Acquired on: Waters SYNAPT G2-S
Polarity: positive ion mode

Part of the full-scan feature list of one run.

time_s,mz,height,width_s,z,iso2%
1054,256.965,2.6e2,1,-,-
1054,104.071,1.3e2,2,-,-
1054,171.113,1.8e2,3,-,-
1055,492.281,1.6e2,2,-,-
1055,449.254,1.6e2,1,-,-
1055,374.315,2.1e2,4,-,-
1056,240.230,1.8e2,1,-,-
1056,513.306,1.8e2,1,-,-
1056,331.214,2.0e2,3,-,-
1057,129.104,1.4e2,2,-,-
1057,240.232,2.2e2,2,-,-
1057,558.321,1.8e2,2,-,-
1057,205.161,1.6e2,4,-,-
1058,157.976,1.6e2,4,-,-
1058,102.969,1.4e2,2,-,-
1058,301.282,1.4e2,5,-,-
1058,448.250,1.5e2,7,-,-
1060,171.112,2.3e2,5,-,-
1060,325.212,2.3e2,4,-,-
1060,374.319,1.7e2,3,-,-
1060,229.050,1.8e2,1,-,-
1060,182.191,1.6e2,2,-,-
1060,187.126,1.5e2,2,-,-
1061,492.280,1.6e2,3,-,-
1062,388.179,1.5e2,2,-,-
1062,301.286,2.0e2,2,-,-
1062,361.178,1.4e2,2,-,-
1062,156.076,1.4e2,1,-,-
1063,256.963,1.4e2,7,-,-
1063,419.231,1.8e2,2,-,-
1063,150.112,1.6e2,2,-,-
1064,301.286,1.8e2,2,-,-
1064,331.211,1.9e2,2,-,-
1065,171.113,1.7e2,2,-,-
1065,331.716,1.6e2,1,-,-
1065,374.315,1.8e2,5,-,-
1065,291.136,2.7e2,4,-,-
1066,463.245,1.7e2,2,-,-
1066,325.212,2.0e2,1,-,-
1066,558.320,1.4e2,1,-,-
1066,240.233,1.5e2,3,-,-
1067,448.256,2.1e2,3,-,-
1067,492.286,2.0e2,1,-,-
1067,229.050,1.5e2,4,-,-
1067,139.123,2.5e2,1,-,-
1067,194.117,2.0e2,2,-,-
1067,342.721,1.4e2,2,-,-
1068,150.112,1.8e2,3,-,-
1068,199.179,1.6e2,4,-,-
1068,331.214,1.7e2,2,-,-
1069,446.275,2.0e2,2,-,-
1069,125.107,1.8e2,1,-,-
1069,374.319,2.1e2,2,-,-
1069,171.112,1.6e2,1,-,-
1069,325.213,1.4e2,2,-,-
1070,175.624,2.2e2,1,-,-
1070,291.133,1.6e2,1,-,-
1070,59.061,1.7e2,2,-,-
1070,447.270,1.6e2,1,-,-
1070,448.250,2.1e2,1,-,-
1070,147.011,1.5e2,2,-,-
1071,240.230,1.4e2,1,-,-
1071,331.214,2.4e2,2,-,-
1071,492.278,1.7e2,5,-,-
1073,199.181,1.5e2,4,-,-
1073,156.077,1.4e2,3,-,-
1074,125.107,1.6e2,5,-,-
1074,446.271,2.9e2,2,-,-
1074,301.283,2.2e2,5,-,-
1074,279.093,1.9e2,5,-,-
1075,503.283,2.2e2,1,-,-
1075,139.124,1.7e2,2,-,-
1076,194.119,1.8e2,2,-,-
1076,374.314,1.8e2,1,-,-
1076,157.975,1.5e2,1,-,-
1076,446.267,3.1e2,2,1,-
1077,129.102,2.0e2,1,-,-
1077,171.149,2.9e2,2,-,-
1077,199.181,1.7e2,2,-,-
1079,491.282,2.8e2,2,-,-
1080,374.319,1.8e2,1,-,-
1080,124.026,2.2e2,2,-,-
1080,492.280,1.7e2,3,-,-
1081,361.180,1.4e2,2,-,-
1081,331.212,1.9e2,1,-,-
1081,171.113,1.9e2,3,-,-
1081,447.269,1.5e2,4,-,-
1082,477.262,1.5e2,2,-,-
1083,492.275,1.5e2,1,-,-
1083,171.113,2.0e2,1,-,-
1083,150.112,1.7e2,1,-,-
1084,139.123,2.9e2,3,-,-
1084,194.118,1.6e2,3,-,-
1084,448.260,1.6e2,5,-,-
1084,199.182,1.3e2,1,-,-
1085,111.093,2.9e2,3,-,-
1085,256.967,1.6e2,4,-,-
1086,279.093,2.1e2,3,-,-
1086,463.248,1.5e2,3,-,-
1087,167.155,2.6e2,3,-,-
